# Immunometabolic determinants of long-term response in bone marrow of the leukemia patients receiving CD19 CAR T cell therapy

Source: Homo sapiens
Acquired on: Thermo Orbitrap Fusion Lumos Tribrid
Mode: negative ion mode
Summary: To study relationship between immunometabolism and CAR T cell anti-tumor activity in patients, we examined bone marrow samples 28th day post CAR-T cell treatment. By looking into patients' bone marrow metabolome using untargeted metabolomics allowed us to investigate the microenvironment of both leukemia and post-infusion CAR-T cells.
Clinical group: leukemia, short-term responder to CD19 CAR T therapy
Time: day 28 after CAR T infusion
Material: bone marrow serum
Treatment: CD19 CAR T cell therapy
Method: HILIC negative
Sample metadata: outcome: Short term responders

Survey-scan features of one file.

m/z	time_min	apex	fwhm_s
103.0400	7.47	5.5e5	144
129.0557	7.47	1.7e5	4
177.0405	7.47	1.4e5	23
94.9806	7.48	2.2e5	5
391.0452	7.49	7.2e5	3
123.0485	7.49	5.9e5	2
473.0482	7.49	4.0e5	3
555.0516	7.49	1.9e5	3
390.0389	7.49	1.8e5	4
117.0194	7.50	7.8e5	2
143.0261	7.50	7.5e5	3
260.0234	7.50	3.7e5	4
76.0483	7.50	1.4e5	2
221.0044	7.50	7.0e4	2
282.0053	7.51	1.6e5	4
472.0419	7.51	1.0e5	4
158.0459	7.51	6.9e4	2
119.0350	7.52	6.3e5	7
101.0244	7.52	5.5e5	3
180.0336	7.52	3.0e5	5
253.0930	7.52	1.6e5	3
196.0615	7.52	1.5e5	14
127.0013	7.53	5.8e5	5
305.0391	7.53	1.6e5	3
373.0106	7.53	1.2e5	5
201.0380	7.53	1.2e5	3
262.0367	7.53	9.7e4	6
362.9819	7.54	9.5e4	5
633.0367	7.55	5.4e5	4
121.0296	7.55	1.8e5	5
715.0399	7.55	1.7e5	4
235.1214	7.55	1.3e5	6
352.2131	7.55	9.9e4	10
194.9887	7.56	1.0e6	21
143.9912	7.56	2.2e5	4
276.9917	7.56	1.9e5	5
358.9950	7.56	1.2e5	5
430.0687	7.56	1.1e5	4
440.9982	7.56	1.1e5	5
120.0203	7.56	6.6e4	9
179.0382	7.57	5.8e5	17
102.0560	7.57	4.8e5	4
184.0591	7.57	3.6e5	3
222.0302	7.57	1.6e5	8
348.0655	7.57	1.3e5	3
201.0200	7.57	1.2e5	5
77.0546	7.59	1.1e6	4
120.0381	7.59	2.0e5	2
145.0504	7.59	8.7e4	4
203.0475	7.60	1.2e6	2
265.0780	7.60	1.0e6	2
389.0354	7.60	8.8e5	4
287.0600	7.60	7.5e5	2
471.0384	7.60	4.6e5	4
391.0451	7.60	4.3e5	2
215.0327	7.60	4.0e5	24
102.0276	7.60	3.9e5	2
143.0261	7.60	3.7e5	2
473.0482	7.60	2.9e5	2
217.0298	7.60	1.5e5	26
555.0513	7.60	1.3e5	2
105.0193	7.60	7.4e4	6
242.0518	7.60	6.5e4	24
117.0193	7.61	1.2e6	3
73.0295	7.61	6.6e5	29
221.0044	7.61	2.6e5	3
187.0724	7.61	2.0e5	4
303.0076	7.61	1.6e5	3
199.0225	7.61	8.2e4	2
467.0138	7.61	6.6e4	2
385.0108	7.62	1.1e5	3
87.0087	7.63	4.3e5	13
222.0303	7.63	1.7e5	8
219.0150	7.63	7.3e4	14
305.0390	7.63	6.9e4	5
551.0330	7.64	8.2e5	9
127.0013	7.64	3.9e5	14
323.0445	7.64	2.7e5	7
633.0366	7.64	2.6e5	9
223.0268	7.64	1.9e5	9
303.0340	7.64	1.2e5	5
201.0201	7.64	1.1e5	8
358.9950	7.64	8.9e4	9
440.9983	7.64	6.8e4	7
154.9962	7.65	1.1e5	18
280.9974	7.66	1.5e5	9
371.0449	7.66	9.2e4	11
143.9913	7.67	2.7e5	16
261.0285	7.67	2.4e5	4
101.0020	7.67	7.3e4	15
146.9659	7.68	1.7e5	7
129.0193	7.68	1.3e5	19
167.0325	7.68	1.1e5	2
139.1108	7.68	8.4e4	6
373.0106	7.68	8.0e4	13
283.0798	7.69	1.9e5	30
145.0505	7.69	1.8e5	2
249.0356	7.69	9.0e4	2
331.0389	7.69	6.9e4	2
111.0200	7.71	1.2e5	3
287.0521	7.72	2.9e5	3
115.0513	7.72	2.6e5	4
197.0544	7.72	1.8e5	4
443.0639	7.72	7.4e4	3
216.0989	7.73	1.3e5	4
94.9806	7.74	2.2e5	19
139.0263	7.75	1.1e5	11
221.0545	7.78	9.3e4	5
173.0567	7.78	9.3e4	4
139.0514	7.78	8.9e4	5
280.9787	7.79	7.1e4	20
362.9819	7.81	1.0e5	19
213.0171	7.81	1.0e5	22
158.9391	7.82	1.7e5	49
119.0349	7.83	2.5e5	3
116.9724	7.83	2.1e5	21
248.9604	7.84	1.4e5	20
345.0157	7.84	7.0e4	19
94.9806	7.84	1.8e5	3
254.9611	7.85	2.2e5	18
124.1219	7.86	1.3e6	89
149.0455	7.87	7.3e5	7
231.0486	7.87	3.3e5	6
234.0231	7.87	1.6e5	5
156.9909	7.87	8.9e4	63
522.9527	7.87	8.0e4	12
146.9659	7.88	3.7e5	14
358.9463	7.88	2.0e5	11
197.9632	7.88	1.5e5	16
292.8915	7.88	1.5e5	10
440.9494	7.88	1.5e5	12
143.9913	7.88	1.4e5	4
314.9280	7.88	1.3e5	12
276.9429	7.88	1.2e5	11
259.0128	7.88	8.4e4	6
313.0519	7.88	6.6e4	6
73.0296	7.90	5.6e5	3
245.0781	7.90	7.1e4	4
196.0728	7.91	3.0e5	5
141.0128	7.91	1.3e5	19
310.9021	7.91	7.2e4	10
319.0672	7.92	2.1e5	4
131.0350	7.94	2.3e5	5
132.0666	7.94	1.2e5	5
376.0604	7.94	9.7e4	5
187.1088	7.95	3.7e5	4
294.0573	7.95	1.1e5	5
304.0163	7.95	8.5e4	5
466.1287	7.95	8.2e4	5
146.0822	7.96	9.2e5	4
212.0540	7.96	8.5e5	5
221.0307	7.96	3.8e5	6
167.0132	7.96	3.3e5	6
226.0391	7.96	3.3e5	4
241.0807	7.96	2.9e5	4
119.0349	7.96	2.7e5	39
262.0055	7.96	1.6e5	4
302.1222	7.96	1.5e5	4
283.0912	7.96	1.1e5	3
268.1038	7.96	1.1e5	4
324.0726	7.96	9.6e4	4
310.1145	7.96	9.1e4	3
245.9837	7.96	8.3e4	6
132.0302	7.96	7.9e4	7
291.1563	7.96	7.4e4	3
120.0165	7.96	7.2e4	7
196.9943	7.97	9.4e5	13
121.0444	7.97	6.1e5	6
94.9806	7.97	4.8e5	32
317.0209	7.97	4.4e5	3
135.0299	7.97	4.0e5	8
199.0700	7.97	2.9e5	4
256.9997	7.97	2.4e5	3
208.0646	7.97	2.1e5	3
128.0353	7.97	1.6e5	4
178.9838	7.97	9.9e4	10
156.9975	7.97	9.5e4	14
285.9998	7.97	8.4e4	7
154.9474	7.98	5.7e5	14
334.0498	7.98	4.4e5	5
416.0531	7.98	2.7e5	5
96.9762	7.98	2.6e5	22
174.9542	7.98	2.6e5	12
252.0466	7.98	2.6e5	4
173.9575	7.98	2.5e5	13
232.9790	7.98	2.2e5	14
139.0262	7.98	1.2e5	10
498.0564	7.98	1.0e5	5
197.9939	7.98	9.4e4	9
363.0765	7.98	9.2e4	4
445.0797	7.98	9.2e4	4
76.9700	7.98	9.2e4	9
167.0210	7.99	7.4e5	3
405.0984	8.00	8.6e4	4
241.0919	8.01	3.0e5	4
283.1027	8.01	1.6e5	4
112.0516	8.01	8.1e4	5
283.1136	8.02	8.8e5	3
130.0621	8.02	5.6e5	4
294.0683	8.02	3.3e5	4
